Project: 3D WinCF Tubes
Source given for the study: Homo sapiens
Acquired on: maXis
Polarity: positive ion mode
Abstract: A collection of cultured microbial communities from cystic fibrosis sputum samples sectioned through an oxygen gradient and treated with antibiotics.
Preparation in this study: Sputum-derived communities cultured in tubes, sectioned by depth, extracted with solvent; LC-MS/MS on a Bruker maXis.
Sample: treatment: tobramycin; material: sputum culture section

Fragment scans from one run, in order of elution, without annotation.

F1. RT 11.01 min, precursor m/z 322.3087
322.308 1.000
97.049 0.152
110.058 0.123
108.055 0.080
278.172 0.079
96.022 0.077
174.062 0.077
236.190 0.071
126.090 0.070
143.080 0.070
175.097 0.068
124.073 0.067
107.082 0.065
234.096 0.058
282.131 0.058
226.118 0.056
222.189 0.053
289.075 0.053

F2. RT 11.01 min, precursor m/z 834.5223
776.560 1.000
777.563 0.560
778.566 0.253
780.557 0.196
830.539 0.174
185.070 0.158
644.608 0.149
146.982 0.140
764.545 0.138
515.402 0.129
577.615 0.126
650.514 0.122
755.071 0.111
721.480 0.108
593.406 0.106
597.486 0.106
719.648 0.106
233.172 0.104

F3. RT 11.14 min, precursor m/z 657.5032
655.488 1.000
657.501 0.763
319.221 0.186
375.253 0.184
284.325 0.169
111.038 0.156
638.625 0.132
271.111 0.127
325.210 0.127
545.412 0.127
144.077 0.125
140.148 0.123
233.017 0.123
279.250 0.123
353.268 0.123
460.379 0.123
153.127 0.121
654.483 0.121

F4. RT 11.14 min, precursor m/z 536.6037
536.600 1.000
282.277 0.510
534.588 0.238
492.550 0.233
299.304 0.215
281.295 0.208
283.285 0.185
264.270 0.131
268.314 0.123
520.417 0.123
284.291 0.119
224.247 0.117
284.328 0.115
286.303 0.115
533.491 0.102
323.356 0.100
405.203 0.098
533.560 0.098

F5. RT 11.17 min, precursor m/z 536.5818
536.578 1.000
282.279 0.236
284.292 0.223
283.279 0.206
254.279 0.185
299.307 0.183
114.127 0.127
285.299 0.123
422.459 0.120
524.436 0.113
135.080 0.106
256.269 0.103
254.057 0.099
270.315 0.099
300.312 0.098
515.426 0.098
97.101 0.096
210.051 0.094

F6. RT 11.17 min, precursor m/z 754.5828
184.073 1.000
276.267 0.236
711.382 0.197
709.374 0.132
712.380 0.120
557.510 0.109
752.566 0.100
710.386 0.096
556.508 0.092
574.515 0.077
280.263 0.076
538.503 0.059
736.562 0.059
752.416 0.057
752.677 0.057
713.390 0.051
441.229 0.050
278.255 0.048

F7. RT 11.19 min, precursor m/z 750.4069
709.381 1.000
711.374 0.725
710.388 0.610
712.388 0.307
184.070 0.232
276.274 0.213
525.426 0.174
606.546 0.157
605.550 0.155
748.495 0.153
747.475 0.138
81.067 0.127
114.046 0.127
376.319 0.125
107.082 0.124
135.121 0.120
100.069 0.118
149.132 0.117

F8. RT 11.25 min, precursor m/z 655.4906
655.490 1.000
337.269 0.173
226.959 0.171
589.501 0.164
101.070 0.160
208.895 0.151
168.039 0.146
319.223 0.146
134.099 0.144
191.021 0.137
193.192 0.137
256.173 0.137
522.578 0.135
339.196 0.131
166.094 0.129
216.923 0.129
341.275 0.126
439.118 0.124

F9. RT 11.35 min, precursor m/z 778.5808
778.581 1.000
597.486 0.214
146.981 0.203
721.482 0.166
776.568 0.099
722.473 0.072
776.635 0.072
577.528 0.057
598.487 0.052
184.076 0.051
575.510 0.046
86.098 0.042
164.011 0.042
576.507 0.041
288.948 0.040
503.332 0.039
528.402 0.039
349.771 0.039

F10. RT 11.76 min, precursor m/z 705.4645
637.478 1.000
638.480 0.508
639.479 0.219
703.616 0.101
170.122 0.084
404.351 0.083
118.119 0.079
90.975 0.078
205.107 0.076
638.288 0.073
702.686 0.073
239.233 0.072
260.177 0.071
109.101 0.070
668.340 0.070
184.073 0.069
335.206 0.069
321.325 0.068

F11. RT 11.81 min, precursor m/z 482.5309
482.532 1.000
480.512 0.408
254.284 0.354
480.549 0.229
226.277 0.166
229.142 0.156
102.090 0.141
256.263 0.141
337.168 0.137
83.081 0.135
230.248 0.127
279.119 0.123
184.884 0.121
242.292 0.121
256.298 0.119
464.568 0.119
342.110 0.117
162.996 0.113

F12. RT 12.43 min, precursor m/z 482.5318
482.533 1.000
480.531 0.286
176.062 0.210
226.259 0.206
134.019 0.190
464.515 0.186
230.248 0.173
254.283 0.147
162.854 0.135
426.220 0.131
259.285 0.129
441.974 0.127
83.007 0.125
241.954 0.122
441.314 0.118
230.981 0.114
87.976 0.110
324.388 0.110

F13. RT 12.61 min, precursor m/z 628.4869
560.496 1.000
561.502 0.375
562.505 0.134
593.507 0.134
526.052 0.115
626.546 0.098
561.315 0.085
231.146 0.083
612.539 0.078
313.277 0.075
314.280 0.075
626.649 0.075
562.083 0.073
588.317 0.071
472.296 0.070
557.873 0.070
337.272 0.068
577.514 0.068

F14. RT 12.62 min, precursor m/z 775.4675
639.495 1.000
640.499 0.755
641.500 0.212
184.074 0.209
165.088 0.154
149.129 0.109
185.076 0.103
713.506 0.102
438.880 0.100
525.411 0.098
654.420 0.098
90.977 0.096
175.131 0.096
526.412 0.096
164.004 0.094
633.562 0.094
200.978 0.091
560.509 0.087

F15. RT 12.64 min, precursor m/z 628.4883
560.498 1.000
561.506 0.506
109.103 0.146
560.601 0.142
342.267 0.140
562.506 0.138
150.105 0.130
177.102 0.130
532.409 0.130
584.544 0.118
264.269 0.116
381.078 0.114
562.732 0.110
342.333 0.108
626.664 0.106
289.166 0.104
460.014 0.102
355.076 0.096

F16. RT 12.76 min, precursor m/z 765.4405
639.495 1.000
640.498 0.350
603.538 0.221
164.007 0.208
628.542 0.191
627.543 0.168
184.072 0.162
641.500 0.162
357.270 0.154
192.000 0.126
577.518 0.121
563.050 0.116
105.067 0.114
625.507 0.114
421.127 0.109
82.954 0.108
90.979 0.100
101.069 0.098

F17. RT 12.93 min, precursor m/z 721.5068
685.435 1.000
495.267 0.209
577.522 0.201
184.074 0.169
681.488 0.149
663.454 0.146
551.325 0.128
607.380 0.127
578.287 0.111
604.973 0.111
684.644 0.096
719.549 0.092
216.920 0.090
112.120 0.089
397.392 0.089
605.555 0.089
482.541 0.085
578.520 0.085

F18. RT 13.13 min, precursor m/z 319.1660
319.165 1.000
213.115 0.329
237.112 0.170
137.141 0.159
238.114 0.152
236.110 0.121
197.085 0.117
148.100 0.116
155.102 0.116
264.117 0.116
263.110 0.107
265.123 0.099
289.162 0.096
281.163 0.094
148.056 0.090
215.053 0.090
251.124 0.090
172.088 0.088
